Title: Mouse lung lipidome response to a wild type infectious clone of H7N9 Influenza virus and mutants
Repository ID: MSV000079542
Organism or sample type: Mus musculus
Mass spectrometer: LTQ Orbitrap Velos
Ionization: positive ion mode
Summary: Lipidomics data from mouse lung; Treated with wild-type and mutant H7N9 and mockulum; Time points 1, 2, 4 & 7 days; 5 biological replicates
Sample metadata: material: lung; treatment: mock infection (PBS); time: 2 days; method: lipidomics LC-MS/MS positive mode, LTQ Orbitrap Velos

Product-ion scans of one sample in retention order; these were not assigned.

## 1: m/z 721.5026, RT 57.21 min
183.9746(999),
598.6306(488),
184.9640(298),
581.5856(238),
663.5070(193),
185.9961(181),
705.5657(158),
704.4982(156),
677.6613(138),
659.7383(106),
679.5636(96),
580.7728(64),
662.5717(50),
483.3779(37),
664.4583(35),
599.6564(34),
607.5961(30),
364.3117(29),
601.7653(28),
479.4171(27),
648.6150(27),
579.6191(26)

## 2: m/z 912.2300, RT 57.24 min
357.0653(999),
355.0674(762),
361.0225(536),
356.0679(492),
287.0052(423),
285.0073(375),
299.0590(372),
301.0574(319),
281.0501(310),
358.0649(284),
359.0244(260),
286.0091(247),
283.0467(242),
343.0149(209),
226.0432(196),
184.0717(195),
699.6934(190),
606.7623(170),
335.3553(168),
225.0566(166),
355.3405(155),
102.9059(155)

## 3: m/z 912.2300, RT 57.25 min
373.0862(999),
447.1233(913),
446.1012(753),
357.0440(689),
371.0304(654),
431.0881(629),
372.1305(527),
449.1907(499),
432.1463(491),
283.0861(470),
281.0060(457),
343.0363(424),
448.0998(422),
374.0560(390),
341.0273(374),
894.1902(356),
358.0249(351),
429.1830(335),
430.1400(317),
356.1270(313),
355.0408(304),
267.0023(297)

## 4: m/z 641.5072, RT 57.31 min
359.2519(999),
283.2191(578),
623.5902(518),
303.1975(399),
361.3020(368),
194.9533(350),
624.5797(172),
305.2656(149),
578.6209(148),
360.3188(147),
311.1516(141)

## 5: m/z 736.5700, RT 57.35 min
184.0721(999),
185.0757(264),
186.0764(106),
124.9990(29),
266.2832(12),
294.3134(11)

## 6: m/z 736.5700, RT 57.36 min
184.0202(999),
185.0018(266),
185.9905(127),
497.4212(12),
498.3407(11)

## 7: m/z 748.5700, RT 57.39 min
607.6268(999),
184.0546(443),
606.6763(139),
605.6449(85),
364.2678(80),
624.6544(37),
385.2925(32),
730.7240(22),
608.5347(22),
705.7469(16),
184.9968(16)

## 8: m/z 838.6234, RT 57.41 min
653.6010(999),
184.0215(988),
778.6963(428),
779.6508(224),
756.6091(166),
791.6177(121),
652.6183(59),
761.5867(51),
185.0058(43),
780.7250(39),
654.6007(37),
777.5773(33),
820.7402(32),
651.7146(30),
819.8591(20),
740.7855(19),
739.6541(19),
655.6332(18),
757.7972(12),
821.8375(12),
751.7275(11)

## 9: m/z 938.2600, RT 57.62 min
920.5806(999),
756.6597(380),
878.0852(347),
878.9080(345),
357.1019(297),
798.7897(244),
343.1546(243),
879.8127(231),
372.9949(208),
880.5383(169),
429.2050(167),
283.0052(161),
740.7534(159),
550.3678(153),
281.1545(135),
354.9825(129),
445.0989(126),
431.0792(120),
371.0964(112),
748.6021(111),
430.1062(111),
696.6918(109)

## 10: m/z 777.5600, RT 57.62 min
184.0721(999),
164.0072(485),
734.5122(380),
120.9655(363),
636.5364(259),
185.0757(161),
237.0776(142),
614.5558(104),
186.0766(71),
494.2698(71),
95.0851(64),
279.2661(61),
733.5046(60),
145.9967(60),
238.0779(55),
654.5496(51),
635.5241(49),
135.1167(49),
121.1006(49),
777.5504(46),
493.2658(45),
239.0734(43)

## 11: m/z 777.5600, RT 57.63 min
392.3572(999),
733.6237(922),
734.6083(868),
393.3196(809),
386.3121(368),
759.6565(317),
385.3199(291),
237.0816(156),
653.6781(140),
184.0479(130),
635.6721(129),
636.6310(125),
238.0736(89),
239.0653(76),
654.6512(71),
652.6837(71),
394.1281(62),
414.3127(59),
732.9647(57),
185.0194(37),
391.3306(37),
758.7021(34)

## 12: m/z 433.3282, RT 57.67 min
289.0817(999),
275.0940(920),
141.0821(667),
127.0386(517),
320.9229(494),
322.9126(342),
85.0689(319),
293.1873(318),
307.1850(241),
148.9563(187),
99.0626(159),
415.4062(153),
319.0076(92),
377.1930(88),
416.3281(82),
210.9798(52),
238.9566(49),
345.0627(42),
208.9858(33),
321.8912(26),
388.2805(26),
414.4792(23)

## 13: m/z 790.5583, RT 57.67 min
184.0720(999),
649.5116(185),
185.0757(113),
164.0072(98),
186.0764(68),
120.9654(64),
167.9786(61),
506.2578(56),
441.2350(52),
747.4850(50),
627.5284(40),
385.2711(36),
124.9991(31),
185.9891(29),
341.3028(27),
443.2503(27),
508.2736(26),
605.5447(26),
329.2406(23),
463.2181(20),
343.1922(16),
327.2247(12)

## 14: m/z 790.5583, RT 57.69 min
605.5881(999),
747.5529(198),
649.5639(186),
406.2860(130),
183.9620(95),
385.2321(41),
772.6860(40),
606.2822(39),
506.2678(39),
731.5546(33),
746.6421(25),
184.9550(23),
667.5793(18),
771.9196(17),
186.0072(15),
773.7090(12),
730.5934(12),
508.3180(12),
745.9153(11),
441.2845(11)

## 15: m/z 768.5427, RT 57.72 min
627.5917(999),
725.5682(425),
709.6096(301),
708.6331(80),
628.3562(44),
184.0265(27),
645.6417(19),
726.2981(18),
163.9456(16),
605.6410(14),
341.3126(11),
750.6483(10)

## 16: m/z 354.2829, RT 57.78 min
103.0735(999),
175.0723(666),
337.2655(314),
336.4081(69),
267.0389(26),
309.2758(18),
119.1415(10)

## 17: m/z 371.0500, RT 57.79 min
195.0346(999),
116.9674(149),
329.0054(113),
310.9949(99),
268.9481(83),
371.0524(58),
353.0414(45),
159.0139(25),
192.8961(24),
118.9829(23),
355.0674(19),
285.0079(19),
252.9531(18),
295.0001(17),
161.0294(16)

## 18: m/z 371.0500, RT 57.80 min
355.0774(999),
328.9988(917),
259.1484(449),
353.0378(309),
194.9798(213),
241.0940(130),
147.0364(114),
128.9935(105),
295.0681(104),
310.9468(101),
325.3308(53),
354.0478(50),
326.3248(33),
307.3180(32),
312.7791(30),
237.1917(28),
287.0160(28),
253.0701(27),
111.1326(25),
161.0846(25),
329.9861(24),
203.1723(23)

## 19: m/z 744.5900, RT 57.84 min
184.0055(999),
603.5924(523),
684.5514(105),
685.5806(94),
504.3773(73),
480.4296(21),
726.6854(16),
478.4721(12)

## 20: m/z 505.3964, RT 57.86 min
487.5613(999),
460.3880(347),
488.4915(307),
469.4694(113),
455.5192(111),
486.5873(99),
445.4128(92),
283.2231(89),
447.4044(78),
315.2775(72),
417.4542(59),
281.1170(56),
429.4109(54),
446.3600(52),
335.2575(51),
223.2429(51),
403.4543(50),
271.2167(50),
477.8115(48),
470.3417(47),
247.2579(45),
277.1703(43)

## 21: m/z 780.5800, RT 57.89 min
364.2947(999),
639.6555(757),
390.3127(661),
417.3780(569),
762.6910(309),
391.3414(263),
392.3405(261),
721.5780(125),
393.3621(119),
389.3708(110),
394.3488(62),
388.3559(53),
418.3209(53),
266.2761(50),
597.6067(24),
640.5632(23),
387.4225(21),
420.4116(20),
761.9862(18),
763.6361(15),
365.3807(15),
540.5154(14)

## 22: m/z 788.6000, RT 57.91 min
183.9905(999),
745.5634(198),
184.9905(188),
185.9730(55),
770.7924(52),
729.5446(52),
647.6033(46),
603.6195(42),
769.7690(27),
665.6772(25),
728.6251(15),
503.3850(12),
428.3918(11),
727.9064(10)

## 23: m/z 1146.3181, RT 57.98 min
1112.2385(999),
429.0715(252),
355.0700(237),
430.0580(158),
504.2138(108),
356.1125(104),
341.0113(103),
503.1496(101),
1110.6896(87),
281.1408(69),
371.1582(58),
282.1321(46),
445.3223(45),
446.3028(39),
577.1138(39),
372.2507(37),
1096.3949(34),
520.2894(30),
267.0013(28),
1130.1896(28),
650.6368(24),
342.1593(24)

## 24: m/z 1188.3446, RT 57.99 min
1103.8303(999),
796.6980(828),
1051.5955(712),
1085.7935(593),
1158.4413(564),
877.5048(553),
760.8026(548),
956.0229(547),
805.8555(535),
1040.0425(488),
671.6740(475),
347.1974(472),
1096.1172(466),
800.2803(461),
1067.7268(457),
1118.6542(448),
957.9985(355),
1114.7329(351),
1113.7495(339),
650.7150(330),
834.5353(320),
537.3326(319)

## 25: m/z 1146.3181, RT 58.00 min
1111.2028(999),
429.1092(403),
355.0648(322),
503.0546(149),
341.0021(126),
445.2059(98),
281.0952(82),
371.1038(81),
267.0357(56),
577.1758(39),
325.0859(38),
1095.3678(21),
265.0546(20),
1112.0179(19),
519.2264(17),
741.3730(17),
1128.0449(16),
248.9888(15),
503.7829(14),
872.1221(13),
1109.0950(13),
295.2196(13)

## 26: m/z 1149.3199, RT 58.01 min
1114.2230(999),
430.0666(175),
431.1635(120),
355.1783(109),
429.0971(88),
504.3546(87),
356.1093(80),
505.2927(59),
341.0526(58),
357.1121(57),
281.0284(54),
445.1238(40),
1097.7035(36),
447.2214(35),
1098.4650(34),
506.2598(33),
342.1035(33),
343.0930(31),
446.2393(30),
373.1890(27),
432.1605(26),
1112.4788(25)

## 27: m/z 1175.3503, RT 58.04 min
355.1407(999),
429.0986(982),
431.2152(837),
1113.4164(764),
430.0917(569),
357.1014(490),
1112.3457(454),
356.1742(347),
341.0619(340),
447.1517(323),
503.2284(307),
343.2180(260),
281.0841(252),
504.3292(233),
372.1707(229),
342.0522(166),
875.2130(147),
327.0249(145),
505.1899(138),
299.1533(103),
874.1897(98),
1132.1610(95)

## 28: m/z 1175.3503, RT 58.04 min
429.1249(999),
355.0836(586),
1112.3564(465),
430.1126(422),
341.0610(292),
356.1033(251),
281.0828(221),
341.9786(200),
445.2316(195),
503.2208(168),
325.1046(139),
519.2599(107),
371.1794(106),
577.2302(102),
1111.6025(77),
267.0388(76),
446.2191(74),
281.9849(70),
268.1788(51),
578.2159(49),
265.1897(49),
504.2310(49)

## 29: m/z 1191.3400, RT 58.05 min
824.6317(999),
834.7855(820),
825.5486(549),
1173.8450(338),
905.8716(264),
742.7568(243),
1042.3827(236),
576.8143(230),
1007.2322(227),
618.5505(219),
499.5177(203),
1159.8535(196),
973.8420(183),
1026.0375(159),
861.9574(143),
744.6815(134),
521.6086(132),
844.9491(129),
839.9802(112),
367.2555(111),
1034.2614(108),
986.7352(106)

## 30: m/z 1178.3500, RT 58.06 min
431.1966(999),
357.1680(627),
1115.3810(616),
430.1931(537),
429.1862(525),
355.1795(523),
432.1788(496),
356.1133(465),
506.2268(324),
281.0242(312),
371.1083(286),
505.1767(286),
283.2149(284),
342.0200(231),
341.0220(220),
343.9618(211),
503.0542(195),
358.1299(193),
343.1507(186),
433.2534(183),
373.1433(183),
1114.7040(173)

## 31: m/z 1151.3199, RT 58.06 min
1116.1964(999),
431.2117(122),
432.1105(116),
430.1236(87),
357.1247(70),
356.1892(56),
1100.2833(55),
358.1455(54),
355.0644(53),
342.1383(44),
283.0854(44),
341.0892(41),
433.1712(41),
505.1931(41),
429.1656(35),
343.0904(33),
1114.7263(32),
506.2067(31),
282.0408(30),
359.1256(29),
504.2161(27),
448.2093(26)

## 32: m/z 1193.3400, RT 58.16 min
768.6921(999),
499.3452(636),
1174.8636(633),
1134.2139(617),
1178.3289(496),
551.4351(493),
1055.5542(469),
1107.3108(457),
1158.3126(457),
1100.9604(452),
662.5619(431),
1157.1158(408),
720.7778(398),
826.4640(371),
718.5941(352),
796.6255(349),
804.5282(339),
563.1595(323),
756.7018(318),
775.4717(311),
1175.8751(305),
1070.8922(297)

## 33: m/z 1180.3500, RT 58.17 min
431.2771(999),
357.1822(995),
355.2797(926),
1117.3889(866),
506.2651(833),
356.2128(806),
432.2156(769),
429.2557(763),
283.0473(607),
781.8584(484),
358.1371(480),
430.1900(473),
343.1212(434),
359.1115(416),
325.1860(386),
865.2601(356),
1147.2900(315),
447.2656(310),
528.4834(309),
434.1862(306),
652.0448(306),
374.1878(274)

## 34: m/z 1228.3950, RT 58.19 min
1211.0092(999),
1199.2091(682),
1169.2305(681),
1210.0760(636),
1155.3041(485),
746.8236(462),
1140.9932(451),
882.0260(447),
1167.3348(383),
712.8839(373),
1075.1287(370),
1157.3251(351),
938.8544(341),
689.7965(320),
521.6180(271),
1168.4116(266),
789.4155(264),
955.9039(264),
780.7295(254),
1153.9944(227),
837.6758(223),
532.3858(221)

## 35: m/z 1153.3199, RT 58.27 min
367.8025(999),
284.9454(972),
755.6813(965),
271.1659(882),
851.3171(861),
157.9373(857),
1074.5985(851),
376.8445(843),
156.0021(822),
622.5531(809),
107.9148(733),
102.0583(689)

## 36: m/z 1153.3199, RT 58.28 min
1118.5131(999)

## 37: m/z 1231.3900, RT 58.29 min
1213.4172(999),
1214.2039(750),
839.0201(605),
419.3356(580),
929.6284(551),
830.6621(499),
1088.6224(449),
779.7863(393),
742.6609(390),
1015.0753(362),
634.6702(328),
734.5323(324),
1115.8737(310),
959.0406(297),
826.1367(296),
1001.7858(291),
1158.2241(274),
890.2982(271),
592.5214(267),
755.4552(262),
633.6090(240),
802.7076(238)

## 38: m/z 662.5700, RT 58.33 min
645.6158(999),
627.5888(167),
313.2607(161),
389.2940(122),
315.2261(53),
644.7966(27),
297.2893(23),
617.6187(19)

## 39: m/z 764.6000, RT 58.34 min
184.0408(999),
185.0373(269),
186.0229(99),
721.6874(49),
295.3396(29),
623.6749(24),
665.5829(23),
294.3117(21),
746.7119(17),
640.6301(15),
525.5533(14),
664.6682(14),
701.7029(12),
705.6686(11)

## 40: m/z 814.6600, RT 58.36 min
184.0341(999),
629.6157(495),
185.0190(233),
796.7712(180),
186.0367(140),
771.6425(65),
756.6615(53),
795.8313(47),
755.5946(45),
628.7865(34),
673.5560(33),
754.4968(22),
627.7259(19),
727.5356(12),
772.7635(11),
607.7186(11),
716.6100(10)

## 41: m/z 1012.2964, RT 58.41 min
963.2317(999),
429.1132(700),
503.1871(659),
355.1457(323),
977.4502(288),
994.9833(227),
281.1129(227),
956.8412(172),
956.0355(169),
371.0682(127),
961.8844(123),
341.0580(116),
993.9351(114),
267.0688(96),
725.2236(91),
445.2018(87),
324.9255(71),
519.2412(68),
651.1852(55),
223.0165(54),
577.3861(53),
801.1697(48)

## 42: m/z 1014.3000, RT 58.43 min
965.2732(999),
503.2044(353),
979.2510(320),
429.0561(271),
431.1420(263),
505.1922(217),
355.0359(155),
995.9135(152),
357.0745(151),
430.1293(121),
281.0577(106),
504.2705(101),
445.0140(101),
341.0016(93),
810.6301(79),
956.0038(72),
251.0191(71),
797.7153(71),
356.0862(70),
825.8925(69),
884.5392(67),
283.0706(66)

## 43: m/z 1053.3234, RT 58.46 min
1035.6428(999),
1034.5792(835),
995.4081(322),
784.4268(313),
838.7953(291),
781.6351(268),
428.1995(267),
964.8009(259),
617.6681(253),
773.0288(246),
446.2199(225),
916.0195(225),
592.5212(208),
647.5522(207),
369.4526(197),
460.2600(189),
350.2002(187),
745.5068(186),
799.7671(183),
771.4546(180),
774.6122(177),
885.7731(161)

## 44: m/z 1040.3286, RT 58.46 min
429.1645(999),
503.0874(752),
355.0302(571),
281.0376(490),
963.2609(397),
977.3645(344),
445.1301(330),
340.9793(261),
371.1735(216),
962.3538(80),
415.1479(79),
519.0024(72),
266.9924(65),
311.1481(51),
879.7172(50),
725.2659(50),
249.0656(49),
976.7334(48),
577.2357(46),
1021.9780(42),
325.0474(41),
295.0417(41)

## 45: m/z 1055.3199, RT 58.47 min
433.3564(999),
1037.8928(698),
1055.3123(330),
645.8124(256),
968.4501(197),
1037.0199(165),
505.2126(157),
996.9698(149),
453.2043(122),
995.9154(116),
601.4070(114),
873.7341(113),
995.1958(107),
820.9799(107),
415.3101(106),
833.7263(103),
434.3510(102),
629.6001(97),
761.8063(95),
877.8462(90),
641.5389(90),
699.1404(89)

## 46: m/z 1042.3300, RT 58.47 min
429.1005(999),
965.4596(769),
503.2643(494),
355.1443(479),
979.5101(469),
430.2135(439),
505.2427(384),
282.1343(358),
281.1648(348),
431.2313(329),
357.1517(324),
267.0671(288),
343.1108(269),
504.3154(250),
341.1207(242),
342.0392(237),
1024.6315(225),
372.2083(204),
948.9354(188),
265.0578(167),
982.7694(165),
978.8951(163)

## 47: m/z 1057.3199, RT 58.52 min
1039.0726(999),
433.3839(996),
434.2623(740),
1040.1113(455),
356.1147(408),
806.9464(390),
744.6772(352),
357.4253(348),
832.6676(325),
919.1234(305),
506.2993(295),
505.1759(289),
591.6139(283),
431.2941(278),
923.0818(265),
713.8488(263),
969.7002(261),
623.7185(239),
429.4374(229),
645.6785(228),
734.6809(217),
646.7306(211)

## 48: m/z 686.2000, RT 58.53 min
361.0238(999),
359.0264(871),
343.0139(608),
149.0439(599),
341.0156(595),
221.0829(529),
360.0269(517),
357.0656(490),
225.0415(482),
355.0676(464),
342.0162(340),
285.0080(323),
239.0931(272),
431.0846(254),
356.0682(235),
287.0052(193),
299.0599(186),
223.0781(168),
281.0493(152),
227.0374(142),
402.9798(140),
167.0544(136)

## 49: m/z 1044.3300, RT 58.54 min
431.0939(999),
505.2263(647),
967.3392(564),
1026.0126(474),
981.5110(397),
506.1117(330),
355.2787(276),
357.0969(250),
356.1547(247),
281.0472(244),
984.4036(227),
811.8138(226),
730.3440(223),
433.1779(215),
432.2286(214),
429.9850(210),
908.8961(201),
956.8054(192),
1008.5327(163),
340.3421(155),
754.5131(154),
1000.7427(150)

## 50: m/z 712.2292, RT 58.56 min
667.5027(999),
429.0732(932),
592.9376(871),
666.6002(833),
266.3067(573),
587.5619(527),
694.6881(460),
565.6974(394),
453.5222(373),
669.5754(327),
693.8950(282),
439.4011(241),
361.3378(225),
537.5887(221),
425.2907(221),
311.3393(201),
294.2604(187),
695.4447(186),
593.6919(171),
355.1110(160),
184.1146(155),
614.6638(150)

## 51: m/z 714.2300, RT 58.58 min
283.3286(999),
309.2825(976),
655.6920(783),
431.2253(692),
695.7598(624),
696.9924(550),
697.7844(400),
654.7802(349),
627.5435(316),
669.0410(302),
311.2803(292),
325.1322(285),
356.1497(265),
625.6995(240),
638.5425(221),
671.6154(221),
429.1834(212),
615.6893(208),
378.3370(207),
267.1459(206),
551.6205(196),
430.1300(196)

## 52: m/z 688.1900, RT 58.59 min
361.0237(999),
149.0439(745),
343.0135(544),
225.0414(447),
287.0047(425),
363.0219(385),
227.0381(381),
221.0827(377),
362.0240(376),
151.0406(351),
360.0265(329),
359.0278(326),
223.0792(317),
357.0651(248),
345.0126(247),
344.0143(241),
285.0080(229),
301.0567(214),
342.0162(200),
239.0935(195),
286.0078(177),
222.0836(177)

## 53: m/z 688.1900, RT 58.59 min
431.1386(999),
433.1150(817),
432.1372(619),
430.1483(273),
357.1152(204),
343.0323(157),
429.1377(144),
358.1140(102),
359.0938(86),
345.0331(72),
356.0958(66),
344.0251(62),
342.0304(56),
355.1027(54),
341.0403(44),
670.9744(35),
447.2495(28),
655.1661(26),
449.1795(26),
223.0536(25),
221.1200(22),
434.1674(22)

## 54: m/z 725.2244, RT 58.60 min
601.5765(999),
602.5258(660),
683.5540(494),
364.2865(422),
682.6166(260),
666.5236(230),
681.5546(209),
667.5161(162),
708.7050(161),
627.6335(144),
585.5729(107),
363.2843(103),
603.3201(102),
390.3089(97),
579.6395(95),
365.2858(95),
628.7133(93),
707.7378(78),
580.7202(69),
680.4298(44),
366.2664(40),
388.3190(37)

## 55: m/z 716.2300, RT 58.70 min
378.2944(999),
698.6528(736),
575.6431(369),
697.7192(300),
339.2848(276),
364.3350(262),
699.5850(159),
184.0515(155),
653.6594(154),
609.2961(127),
310.3713(100),
656.5776(95),
309.3106(90),
283.2676(85),
392.3166(81),
284.3118(79),
643.5742(71),
658.5929(62),
655.5299(62),
378.9285(59),
669.3171(49),
654.6472(45)

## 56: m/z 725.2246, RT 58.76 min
601.6898(999),
681.5922(397),
364.1767(281),
682.5302(261),
627.6946(190),
365.3243(172),
600.6487(162),
666.7479(144),
680.6118(135),
579.5662(104),
386.2602(68),
707.7821(67),
362.2191(63),
706.5590(59),
624.5389(58),
683.3782(49),
599.6509(40),
561.5750(32),
665.8634(30),
441.1976(28),
623.4215(28),
373.1460(28)

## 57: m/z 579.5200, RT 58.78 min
266.2235(999),
265.2443(796),
239.2058(452),
240.2203(448),
267.2200(316),
322.3474(232),
248.2086(232),
247.2153(181),
314.2805(154),
135.0472(138),
241.1996(130),
505.5130(126),
313.2790(110),
151.0675(107),
323.2971(106),
137.1677(98),
315.2965(93),
136.0016(85),
249.1852(83),
321.2690(82),
165.1143(82),
504.5865(80)

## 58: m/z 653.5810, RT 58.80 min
380.3188(999),
576.6038(966),
355.3034(851),
356.2839(832),
379.2932(758),
548.5244(414),
636.6102(310),
408.4037(279),
341.3186(204),
635.5442(196),
313.3303(156),
407.3721(147),
263.2497(97),
608.6707(93),
381.2413(83),
397.4139(77),
595.5328(69),
382.4001(69),
264.2625(68),
590.6568(54),
575.6559(51),
354.3220(50)

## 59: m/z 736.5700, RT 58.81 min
184.0724(999),
185.0760(245),
186.0767(111),
124.9993(27)

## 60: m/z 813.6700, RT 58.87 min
183.9650(999),
753.6060(438),
754.6014(202),
184.9496(178),
795.7181(168),
628.5769(121),
752.6379(68),
794.7262(67),
629.5712(62),
185.9712(38),
630.7227(31),
606.5763(23),
207.9839(23),
726.7111(20),
627.5850(16),
715.7053(16),
755.6918(12),
714.6720(12)

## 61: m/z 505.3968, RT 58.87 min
460.3239(999),
445.3964(701),
486.8773(672),
447.4243(582),
469.4219(499),
489.1121(356),
459.4902(351),
446.7684(273),
455.4732(272),
364.3934(256),
283.1446(253),
417.2781(242),
470.3538(240),
282.1477(236),
497.0491(227),
227.1935(213),
321.2666(208),
372.7815(208),
235.2426(189),
397.3915(176),
281.1808(175),
353.0358(175)

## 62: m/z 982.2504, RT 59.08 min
445.1331(999),
355.0236(934),
371.0671(921),
429.0685(688),
281.0030(646),
433.3487(633),
341.0108(547),
519.1985(388),
267.0189(245),
963.9480(197),
503.2107(160),
251.0005(155),
434.4025(142),
964.8901(139),
265.0716(127),
325.0732(126),
922.0244(124),
297.0652(98),
924.0580(94),
281.9157(94),
836.6981(92),
415.1650(90)

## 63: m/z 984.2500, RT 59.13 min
355.1039(999),
447.1933(780),
281.1131(579),
371.1140(559),
445.1600(472),
431.2291(434),
373.1383(416),
430.0954(395),
340.9951(368),
372.1127(351),
282.9622(350),
429.2335(343),
342.1566(336),
357.0482(305),
446.0613(266),
343.0906(266),
266.9601(248),
356.2930(245),
434.2832(181),
519.3415(176),
375.2954(168),
966.1697(153)
